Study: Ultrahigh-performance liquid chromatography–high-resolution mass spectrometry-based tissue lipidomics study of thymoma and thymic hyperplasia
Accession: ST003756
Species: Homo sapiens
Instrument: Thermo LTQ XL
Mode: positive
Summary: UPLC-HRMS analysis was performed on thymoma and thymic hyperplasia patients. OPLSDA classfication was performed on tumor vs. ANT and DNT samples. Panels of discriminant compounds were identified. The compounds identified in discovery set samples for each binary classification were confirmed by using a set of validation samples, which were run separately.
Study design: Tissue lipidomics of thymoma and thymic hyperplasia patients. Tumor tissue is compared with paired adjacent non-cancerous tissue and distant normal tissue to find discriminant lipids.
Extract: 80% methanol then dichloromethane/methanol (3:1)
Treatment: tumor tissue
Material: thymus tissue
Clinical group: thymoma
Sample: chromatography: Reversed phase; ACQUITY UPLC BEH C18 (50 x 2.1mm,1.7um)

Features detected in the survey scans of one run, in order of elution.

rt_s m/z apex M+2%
387 703.470 1.9e4 -
387 661.527 1.5e4 -
388 703.555 1.1e5 -
388 809.561 8.3e4 -
388 732.534 6.0e4 -
388 754.575 4.2e4 -
388 703.678 2.6e4 -
388 782.741 2.3e4 -
388 705.602 1.9e4 -
388 808.415 1.6e4 -
388 732.483 1.4e4 -
389 734.578 2.7e4 -
389 509.503 2.2e4 -
389 703.700 1.7e4 -
389 877.560 1.5e4 -
390 704.622 2.4e4 -
390 831.570 2.3e4 -
391 703.533 5.0e4 -
391 703.642 4.3e4 -
391 704.613 3.7e4 -
391 808.679 3.3e4 -
391 733.581 2.9e4 -
391 783.662 2.4e4 -
391 754.537 2.3e4 -
391 810.631 2.0e4 -
391 879.576 1.5e4 -
391 429.404 1.3e4 -
392 884.615 5.5e4 -
392 703.537 4.3e4 -
392 780.590 3.5e4 -
392 816.588 3.4e4 -
392 726.562 2.2e4 -
392 680.480 1.9e4 -
392 241.583 1.5e4 -
392 709.546 1.4e4 -
393 809.539 2.4e4 -
393 732.513 2.4e4 -
393 703.453 1.6e4 -
393 817.554 1.5e4 -
394 758.436 5.6e4 -
394 758.277 3.1e4 -
394 813.544 1.8e4 -
394 786.526 1.4e4 -
396 758.388 4.9e4 -
396 758.762 3.6e4 -
396 168.462 3.5e4 -
396 758.789 3.0e4 -
396 758.846 2.4e4 -
396 816.552 2.3e4 -
396 769.559 2.0e4 -
396 758.976 2.0e4 -
396 759.148 1.9e4 -
396 782.064 1.9e4 -
396 759.026 1.9e4 -
396 758.236 1.7e4 -
396 758.959 1.3e4 -
397 780.551 7.6e4 -
397 200.095 5.7e4 -
397 758.826 5.0e4 -
397 189.896 4.9e4 -
397 189.770 4.1e4 -
397 758.322 3.9e4 -
397 759.733 3.9e4 -
397 800.368 3.5e4 -
397 429.474 3.4e4 -
397 758.802 3.1e4 -
397 759.001 2.8e4 -
397 758.150 2.2e4 -
397 758.171 2.1e4 -
397 618.436 2.0e4 -
397 757.571 2.0e4 -
397 1181.749 1.7e4 -
397 241.579 1.7e4 -
397 842.521 1.6e4 -
397 315.531 1.6e4 -
397 198.309 1.5e4 -
397 794.567 1.3e4 -
397 759.960 1.3e4 -
398 189.645 1.0e5 -
398 198.226 9.0e4 -
398 796.523 3.5e4 -
398 758.268 2.9e4 -
398 966.304 2.7e4 -
398 192.610 2.3e4 -
398 758.944 2.2e4 -
398 759.133 1.8e4 -
398 758.089 1.5e4 -
398 762.009 1.5e4 -
398 758.101 1.4e4 -
399 758.333 3.6e4 -
399 758.309 3.4e4 -
399 758.928 2.7e4 -
399 834.569 2.5e4 -
399 874.536 2.2e4 -
399 752.542 1.9e4 -
399 171.240 1.8e4 -
399 168.684 1.7e4 -
399 198.147 1.7e4 -
399 524.643 1.4e4 -
400 758.665 1.2e5 -
400 758.485 1.2e5 16
400 758.473 1.1e5 17
400 758.447 6.3e4 -
400 168.573 4.8e4 -
400 758.297 4.5e4 -
400 834.625 3.3e4 -
400 759.703 3.3e4 -
400 758.246 3.1e4 -
400 758.905 2.9e4 -
400 758.893 2.7e4 -
400 758.228 2.4e4 -
400 759.071 2.2e4 -
400 764.675 2.0e4 -
400 759.812 1.6e4 -
400 171.128 1.6e4 -
400 774.542 5.6e4 -
400 782.503 4.9e4 -
400 758.182 2.2e4 -
400 758.192 1.6e4 -
400 782.743 1.6e4 -
401 759.679 5.7e4 -
401 758.728 5.6e4 -
401 758.260 3.2e4 -
401 759.712 3.0e4 -
401 710.512 2.3e4 -
401 759.273 2.2e4 -
401 758.916 2.1e4 -
401 777.543 1.9e4 -
401 759.102 1.9e4 -
401 757.572 1.6e4 -
401 683.566 1.6e4 -
401 792.901 1.5e4 -
401 283.548 1.5e4 -
402 759.643 6.6e4 -
402 782.643 4.8e4 -
402 171.463 1.3e4 -
403 759.484 3.5e4 -
403 429.480 3.3e4 -
403 759.451 3.2e4 -
403 775.545 3.0e4 -
403 782.653 2.7e4 -
403 758.337 2.6e4 -
403 682.561 2.2e4 -
403 171.352 1.9e4 -
403 241.584 1.9e4 -
403 315.537 1.7e4 -
404 784.642 7.6e4 -
404 198.225 7.5e4 -
404 808.558 3.4e4 -
404 784.725 3.4e4 -
404 784.453 3.3e4 -
404 785.521 3.2e4 -
404 783.526 2.8e4 -
404 758.885 2.5e4 -
404 192.856 2.3e4 -
404 782.709 2.2e4 -
404 743.579 1.6e4 -
404 760.628 1.4e4 -
405 784.631 1.2e5 16
405 784.538 9.4e4 -
405 820.583 3.9e4 -
405 808.535 2.6e4 -
405 760.531 2.0e4 -
405 241.580 1.6e4 -
405 828.558 1.3e4 -
406 785.618 1.1e5 -
406 782.615 9.8e4 -
406 783.552 8.0e4 -
406 808.612 7.4e4 -
406 198.228 6.9e4 -
406 783.600 6.7e4 -
406 736.585 6.0e4 -
406 784.505 4.5e4 -
406 784.479 3.9e4 -
406 809.552 3.2e4 -
406 759.667 2.6e4 -
406 782.465 2.0e4 -
407 784.529 4.9e4 -
407 717.591 3.9e4 -
407 742.575 3.1e4 -
407 784.469 3.0e4 -
407 785.678 2.1e4 -
407 830.565 1.2e4 -
407 784.546 1.3e5 20
407 200.094 4.9e4 -
407 273.494 3.0e4 -
407 800.372 2.9e4 -
408 782.511 3.9e4 -
408 759.514 3.8e4 -
408 785.646 3.6e4 -
408 785.497 1.9e4 -
408 770.569 1.4e4 -
408 760.630 1.3e4 -
409 768.589 3.0e4 -
409 785.658 2.8e4 -
409 274.274 2.5e4 -
409 808.657 1.8e4 -
410 904.549 3.5e4 -
410 703.556 3.1e4 -
410 732.527 2.2e4 -
